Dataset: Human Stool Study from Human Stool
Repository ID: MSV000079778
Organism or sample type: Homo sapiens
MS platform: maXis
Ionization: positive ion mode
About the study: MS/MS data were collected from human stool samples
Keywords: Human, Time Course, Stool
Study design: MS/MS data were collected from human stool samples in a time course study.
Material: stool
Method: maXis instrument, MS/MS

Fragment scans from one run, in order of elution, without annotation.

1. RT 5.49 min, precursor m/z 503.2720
High [>33%]: [503.270]
Mid [8-33%]: [485.249; 471.267; 459.279; 358.179; 348.154; 347.167; 346.158; 345.154; 326.150; 285.117; 263.078; 259.120; 225.130; 214.095; 211.111; 175.123; 172.077; 169.135; 166.089; 165.056; 164.073; 163.041; 161.068; 149.102; 133.065; 124.856; 120.081]

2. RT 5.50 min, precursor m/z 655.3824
High [>33%]: [498.269]
Mid [8-33%]: [617.344; 615.414; 591.331; 525.292; 511.243; 499.272; 492.250; 478.240; 474.214; 469.157; 467.247; 466.244; 439.223; 430.701; 373.184; 303.179; 302.165; 229.165; 213.154; 210.117; 202.084; 187.109; 181.121; 180.105; 166.090; 133.087]
Low [<8%]: [426.467]

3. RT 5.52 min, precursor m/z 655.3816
High [>33%]: [499.275; 498.268; 467.248; 466.245; 180.106]
Mid [8-33%]: [653.249; 618.366; 617.326; 613.348; 591.331; 525.282; 500.275; 498.347; 449.229; 375.208; 373.186; 349.202; 315.170; 299.145; 283.184; 283.144; 269.096; 229.158; 176.108; 166.089; 159.100; 136.078; 133.090]

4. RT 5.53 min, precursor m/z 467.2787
High [>33%]: [467.277; 122.074]
Mid [8-33%]: [465.253; 425.220; 392.214; 361.296; 354.171; 345.181; 317.160; 308.112; 301.190; 299.058; 283.175; 269.163; 265.112; 213.186; 213.142; 206.076; 187.857; 175.044; 139.100; 126.095; 124.038; 123.078; 120.079; 119.093; 115.023; 108.090]

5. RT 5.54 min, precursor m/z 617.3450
High [>33%]: [617.344; 492.254; 315.177; 202.086]
Mid [8-33%]: [600.264; 556.263; 510.243; 494.255; 493.259; 449.267; 446.260; 402.211; 393.212; 367.173; 332.111; 331.220; 327.175; 303.182; 300.149; 281.172; 244.091; 227.120; 190.084; 177.114; 148.077; 136.077; 133.088; 101.890]

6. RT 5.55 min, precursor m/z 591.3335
High [>33%]: [470.275; 345.188]
Mid [8-33%]: [344.179]
Low [<8%]: [343.171; 166.089]

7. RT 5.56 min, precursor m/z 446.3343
High [>33%]: [430.340; 428.324]
Mid [8-33%]: [431.342; 429.328; 273.226; 161.136; 128.074]
Low [<8%]: [255.214; 159.121; 156.104; 140.115; 100.078]

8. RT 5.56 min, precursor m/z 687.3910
High [>33%]: [687.390; 563.299; 562.304; 437.212]
Mid [8-33%]: [685.390; 685.304; 655.352; 527.265; 438.223; 429.667; 400.166; 356.127; 339.118; 276.124; 273.160; 266.144; 259.093; 217.136; 215.146; 210.095; 199.185; 182.066; 180.112; 166.087; 161.104; 133.091; 126.096; 120.082]

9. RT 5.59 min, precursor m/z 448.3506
High [>33%]: [431.343; 430.339]
Mid [8-33%]: [429.326; 428.325; 128.074]
Low [<8%]: [432.347; 273.224; 161.136]

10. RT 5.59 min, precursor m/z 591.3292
High [>33%]: [470.274; 345.188; 299.180]
Mid [8-33%]: [591.332; 466.239; 344.178; 300.186; 166.089]
Low [<8%]: [471.272; 467.246; 464.226; 423.256; 343.170; 327.172; 173.134; 126.093; 120.082]

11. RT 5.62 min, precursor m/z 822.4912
High [>33%]: [608.348; 364.183; 302.178; 261.163; 233.167; 215.146]
Mid [8-33%]: [609.350; 590.350; 560.327; 534.892; 495.268; 483.304; 430.339; 374.253; 348.205; 333.169; 331.176; 303.177; 301.125; 275.185; 263.147; 245.139; 234.184; 227.187; 177.108; 155.072; 133.089; 108.003]

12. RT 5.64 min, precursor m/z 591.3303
High [>33%]: [470.274; 299.181]
Mid [8-33%]: [591.332; 423.264; 422.256; 345.186; 300.186; 255.190]
Low [<8%]: [469.261; 467.252; 466.238; 464.228; 424.258; 344.182; 343.168; 301.185; 259.110]

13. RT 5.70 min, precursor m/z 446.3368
High [>33%]: [430.340; 429.329; 428.325]
Mid [8-33%]: [431.345; 271.213; 161.137; 128.075]
Low [<8%]: [156.106; 137.062; 100.080]

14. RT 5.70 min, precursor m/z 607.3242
High [>33%]: [317.157]
Mid [8-33%]: [593.369; 484.263; 482.232; 363.140; 329.111; 318.163; 316.141; 315.144; 303.176; 301.157; 283.097; 275.096; 255.150; 229.166; 180.104; 136.078; 122.077]
Low [<8%]: [607.324; 574.383; 560.453; 426.256; 393.151; 291.178; 265.109; 217.087; 156.080; 111.854]

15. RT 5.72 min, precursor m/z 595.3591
High [>33%]: [595.359; 470.275; 345.186; 300.187]
Mid [8-33%]: [593.346; 471.276; 468.257; 425.272; 346.188; 344.184; 343.175; 301.193; 299.181; 180.106; 126.097]
Low [<8%]: [472.282; 452.276; 424.273; 330.134; 300.237; 285.088; 228.137; 184.083; 183.149; 164.070; 157.099; 134.103; 122.075]

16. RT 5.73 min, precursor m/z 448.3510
High [>33%]: [430.340]
Mid [8-33%]: [431.344; 429.326; 428.323; 128.075]
Low [<8%]: [432.347; 273.225; 271.212; 255.218; 161.137; 156.105]

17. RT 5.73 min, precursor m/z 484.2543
High [>33%]: [359.167; 331.170]
Mid [8-33%]: [463.280; 360.169; 358.165; 354.172; 343.137; 323.226; 299.142; 281.129; 233.149; 213.163; 195.123; 187.113; 168.103; 166.088; 159.111; 157.103; 153.075; 152.075; 135.118; 126.100]
Low [<8%]: [464.272; 350.317; 350.187; 341.158; 332.176; 109.067]

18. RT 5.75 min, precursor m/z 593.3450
High [>33%]: [300.189; 299.182]
Mid [8-33%]: [593.345; 470.274; 468.258; 425.275; 424.271; 345.188; 301.191]
Low [<8%]: [471.275; 469.262; 426.277; 344.180; 302.196; 285.164; 180.106]

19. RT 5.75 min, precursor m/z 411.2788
High [>33%]: [411.280]
Mid [8-33%]: [409.273; 369.144; 352.260; 351.260; 339.230; 287.139; 165.056]
Low [<8%]: [409.219; 384.158; 361.213; 331.215; 328.095; 318.243; 314.210; 311.173; 294.133; 285.136; 279.125; 255.088; 245.149; 214.139; 213.172; 213.093; 193.155; 192.140; 176.114; 171.085]

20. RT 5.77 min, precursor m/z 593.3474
High [>33%]: [593.347; 470.276; 425.273; 345.188; 300.189; 299.182]
Mid [8-33%]: [471.278; 468.258; 346.181; 344.178; 301.195; 285.164]
Low [<8%]: [469.254; 426.280; 424.257; 357.132; 303.179; 302.188; 255.192; 199.186; 182.083; 166.091; 129.106; 126.094]

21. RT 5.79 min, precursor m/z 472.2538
High [>33%]: [472.255; 412.230; 347.167; 288.151; 287.145]
Mid [8-33%]: [413.240; 367.177; 348.169; 345.154; 330.138; 329.158; 328.161; 303.171; 302.146; 284.134; 274.132; 273.130; 269.138; 180.104; 126.095; 120.081]
Low [<8%]: [346.165; 325.170; 310.145; 246.114; 232.093; 166.092; 162.096]

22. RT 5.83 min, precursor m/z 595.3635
High [>33%]: [595.360; 471.279; 470.276; 345.187; 300.190]
Mid [8-33%]: [593.342; 472.279; 425.280; 414.342; 401.176; 346.192; 344.180; 343.167; 301.195; 299.186; 293.191; 285.168; 180.104; 166.091; 136.080]
Low [<8%]: [546.821; 426.276; 384.215; 345.236; 308.218; 291.103; 289.114; 129.108]

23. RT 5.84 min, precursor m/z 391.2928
High [>33%]: [356.270; 355.269; 213.167]
Mid [8-33%]: [346.231; 343.271; 301.225; 276.145; 261.196; 245.095; 241.167; 237.188; 235.175; 235.089; 218.085; 205.126; 194.114; 193.126; 183.086; 173.139; 169.107; 167.116; 157.110; 149.141; 145.104; 135.116; 133.100; 121.104; 95.086]

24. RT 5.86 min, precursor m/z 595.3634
High [>33%]: [595.362; 470.275; 345.188]
Mid [8-33%]: [593.344; 471.274; 469.268; 454.282; 346.190; 343.179; 300.190; 299.182; 291.182; 285.168; 229.164; 159.096]
Low [<8%]: [576.287; 426.291; 390.284; 371.245; 344.183; 301.196; 271.101; 261.121; 245.167; 231.148; 228.129; 173.101; 122.070]

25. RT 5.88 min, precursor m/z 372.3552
High [>33%]: [372.356]
Mid [8-33%]: [216.199]
Low [<8%]: [330.101; 328.254; 324.224; 320.141; 313.211; 292.871; 274.210; 268.160; 264.071; 232.076; 229.135; 226.223; 220.868; 211.034; 202.221; 198.190; 183.002; 181.966; 168.106; 165.046; 161.061; 145.103; 143.091; 134.046; 126.093; 95.089]

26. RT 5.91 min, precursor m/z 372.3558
High [>33%]: [372.356]
Mid [8-33%]: [216.201; 202.218]
Low [<8%]: [370.050; 345.191; 297.107; 281.142; 248.164; 239.203; 237.800; 234.151; 217.203; 214.183; 201.151; 201.123; 200.205; 200.133; 198.189; 185.138; 184.217; 180.131; 164.087; 141.096; 127.054; 119.089; 116.978; 107.048; 105.072]

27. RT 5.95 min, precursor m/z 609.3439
High [>33%]: [486.267; 468.257; 319.171; 180.107]
Mid [8-33%]: [593.337; 591.324; 487.270; 485.257; 484.285; 469.266; 433.213; 359.208; 345.208; 343.176; 338.203; 320.170; 317.158; 303.175; 301.163; 299.133; 287.148; 270.115; 231.131; 224.097; 215.149; 182.084; 143.123; 120.087]

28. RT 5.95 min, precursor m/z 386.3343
High [>33%]: [386.332]
Mid [8-33%]: [344.173; 340.180; 319.920; 315.205; 290.006; 281.048; 280.030; 271.147; 264.187; 263.178; 254.190; 247.870; 246.089; 226.115; 225.163; 216.233; 216.204; 216.116; 210.262; 199.110; 187.117; 185.140; 159.117; 146.102; 145.105; 124.038; 123.077]

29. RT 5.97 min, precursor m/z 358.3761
High [>33%]: [358.375; 356.359]
Mid [8-33%]: [307.068; 289.107; 282.083; 281.094; 273.102; 270.248; 256.128; 255.122; 247.151; 243.124; 242.173; 219.064; 212.062; 211.059; 202.222; 201.212; 187.039; 184.209; 166.088; 161.076; 142.127; 133.065; 131.067; 124.116; 116.098; 91.057]

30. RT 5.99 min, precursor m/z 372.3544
High [>33%]: [372.355; 370.341]
Mid [8-33%]: [216.202; 200.204; 174.063; 143.088; 98.978]
Low [<8%]: [370.193; 363.119; 315.237; 285.096; 267.101; 244.143; 239.031; 235.071; 231.198; 210.110; 203.184; 202.253; 196.137; 188.240; 175.040; 172.016; 152.073; 145.096; 137.072; 131.090; 110.106]

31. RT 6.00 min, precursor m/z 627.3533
High [>33%]: [303.181; 293.191; 292.183; 291.179; 150.095]
Mid [8-33%]: [595.261; 593.343; 484.230; 468.254; 417.118; 404.150; 354.390; 325.124; 304.181; 301.130; 300.142; 295.021; 275.186; 275.142; 274.163; 273.170; 194.084; 184.102; 180.105; 168.140; 168.104; 166.090; 164.070]

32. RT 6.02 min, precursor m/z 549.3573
High [>33%]: [549.358; 300.190; 299.184]
Mid [8-33%]: [426.282; 425.276; 424.270; 301.194; 261.115]
Low [<8%]: [547.371; 423.266; 201.165]

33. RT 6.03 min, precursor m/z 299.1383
High [>33%]: [145.069; 133.068; 107.053]
Mid [8-33%]: [285.093; 281.122; 263.122; 257.262; 248.090; 245.105; 234.124; 222.158; 217.103; 195.098; 189.111; 182.044; 175.151; 159.098; 144.063; 134.071; 133.091; 131.851; 127.065; 123.086; 117.072; 108.058; 105.073; 103.084; 92.033]

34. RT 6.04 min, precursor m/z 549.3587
High [>33%]: [300.191; 299.183]
Mid [8-33%]: [549.358; 425.278; 424.270; 301.194]
Low [<8%]: [426.281; 302.196]

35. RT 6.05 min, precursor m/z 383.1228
High [>33%]: [383.122]
Mid [8-33%]: [368.102; 351.095; 350.087; 340.101; 322.091; 294.095; 263.078; 182.054; 177.060; 171.047; 153.058; 150.033]
Low [<8%]: [345.185; 323.095; 301.010; 281.097; 250.063; 229.076; 228.072; 201.060; 191.074; 191.033; 180.055; 180.038; 177.084; 149.029; 145.108]

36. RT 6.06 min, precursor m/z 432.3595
High [>33%]: [432.357; 415.353; 414.346]
Mid [8-33%]: [413.324; 396.331; 382.712; 347.109; 315.097; 309.167; 291.333; 273.231; 270.193; 267.114; 257.116; 255.221; 239.970; 222.079; 207.119; 185.096; 162.133; 161.137; 158.121; 145.105; 140.111; 136.082; 135.131; 131.087; 126.132]

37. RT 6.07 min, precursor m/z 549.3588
High [>33%]: [300.191; 299.184]
Mid [8-33%]: [549.359; 425.278; 424.270; 301.195]
Low [<8%]: [426.281]

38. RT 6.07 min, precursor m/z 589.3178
High [>33%]: [466.246; 465.233; 464.231; 297.132]
Mid [8-33%]: [589.317; 467.247; 348.214; 299.144]
Low [<8%]: [468.261; 404.206; 379.189; 346.199; 344.182; 329.153; 298.134]

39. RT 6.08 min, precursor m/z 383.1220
High [>33%]: [383.122]
Mid [8-33%]: [368.092; 367.086; 351.096; 337.109; 323.090; 299.093; 201.056; 194.053; 191.077; 190.066; 189.133; 183.059; 177.058; 177.023; 160.053; 159.043; 153.058; 150.029; 149.079; 147.046; 145.031; 135.046; 126.093]
Low [<8%]: [322.095; 295.200; 293.098; 139.106]

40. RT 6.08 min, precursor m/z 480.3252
High [>33%]: [382.354]
Mid [8-33%]: [383.360; 339.122; 211.155; 207.116; 184.075; 177.093]
Low [<8%]: [434.212; 428.701; 407.169; 384.368; 345.699; 344.189; 343.154; 313.145; 302.149; 295.674; 293.205; 269.197; 258.140; 245.137; 229.058; 228.138; 203.071; 132.116; 130.070; 121.085; 120.088]

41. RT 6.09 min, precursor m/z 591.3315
High [>33%]: [466.245; 464.230; 299.146]
Mid [8-33%]: [591.332; 589.316; 468.255; 467.249; 465.234; 300.150; 297.130]
Low [<8%]: [406.218; 392.205]

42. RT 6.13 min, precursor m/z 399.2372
High [>33%]: [168.106]
Mid [8-33%]: [293.196; 275.179; 275.157; 233.173; 169.111; 150.095; 108.085; 107.053]
Low [<8%]: [346.198; 310.176; 283.206; 278.038; 276.177; 274.151; 272.134; 252.167; 252.140; 246.027; 238.136; 222.119; 214.135; 212.112; 211.152; 190.094; 166.089; 153.096; 149.105]

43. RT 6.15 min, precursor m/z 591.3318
High [>33%]: [467.248; 466.245; 464.230; 299.146]
Mid [8-33%]: [591.335; 589.319; 468.251; 465.238; 300.149]
Low [<8%]: [406.222; 348.213; 344.181; 333.190; 301.159; 297.126]

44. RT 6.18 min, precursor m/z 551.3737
High [>33%]: [551.374; 426.287; 301.198]
Mid [8-33%]: [427.289; 302.201; 300.191; 299.183]
Low [<8%]: [549.357; 428.293; 425.277; 166.091]

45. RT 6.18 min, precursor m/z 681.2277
High [>33%]: [481.136; 371.098; 347.104; 333.118; 330.094; 255.071; 215.073; 199.081; 107.053]
Mid [8-33%]: [587.183; 577.179; 575.182; 482.146; 467.133; 463.132; 372.103; 363.106; 361.120; 331.176; 317.210; 300.128; 251.074; 241.091; 239.077; 229.091; 227.079; 173.081; 110.077]

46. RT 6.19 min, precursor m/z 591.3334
High [>33%]: [466.246; 464.228]
Mid [8-33%]: [591.334; 589.314; 470.273; 467.250; 465.233; 406.223; 348.219; 299.145; 297.133]
Low [<8%]: [466.322; 447.217; 422.241; 420.243; 392.208; 346.192; 345.182; 343.173; 302.174; 300.146; 298.127; 287.141; 285.135; 271.143; 237.902; 180.111; 168.103]

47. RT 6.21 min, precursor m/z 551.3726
High [>33%]: [551.373; 426.287; 301.197; 300.190; 299.182]
Mid [8-33%]: [549.358; 427.288; 425.277; 424.270; 302.200]
Low [<8%]: [428.290; 340.219; 166.090; 126.096]

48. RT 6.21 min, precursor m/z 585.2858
High [>33%]: [464.225; 463.220; 462.214]
Mid [8-33%]: [585.283; 445.205; 425.269; 419.233; 405.214; 404.207; 403.197; 402.188; 391.187; 390.193; 360.215; 346.201; 344.182; 297.132; 283.147]
Low [<8%]: [465.236; 421.245; 361.218; 331.176; 300.195; 299.146; 286.147; 285.130; 258.117; 155.071]

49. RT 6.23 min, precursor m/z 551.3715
High [>33%]: [551.373; 426.286; 301.198; 300.192]
Mid [8-33%]: [549.355; 427.290; 302.202; 299.181]
Low [<8%]: [428.291; 425.277; 424.263; 303.201; 259.186; 227.159; 180.105]

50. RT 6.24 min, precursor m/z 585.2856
High [>33%]: [464.227; 463.222; 462.214]
Mid [8-33%]: [585.285; 550.349; 465.242; 420.238; 419.233; 404.207; 403.198; 391.196; 390.193; 361.216; 360.218; 351.150; 346.203; 344.188; 299.148; 297.129]
Low [<8%]: [463.386; 445.207; 427.714; 406.222; 405.215; 403.247; 295.087; 166.085; 129.113]

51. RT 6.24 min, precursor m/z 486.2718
High [>33%]: [486.272; 361.186; 346.161]
Mid [8-33%]: [472.356; 430.344; 426.249; 362.188; 347.165; 345.155; 329.156; 303.179; 301.163; 273.229; 271.207; 182.085; 180.108; 168.104; 159.121; 140.111]
Low [<8%]: [468.256; 330.156; 304.178; 287.146; 286.136; 275.104; 273.130; 255.219; 181.107]
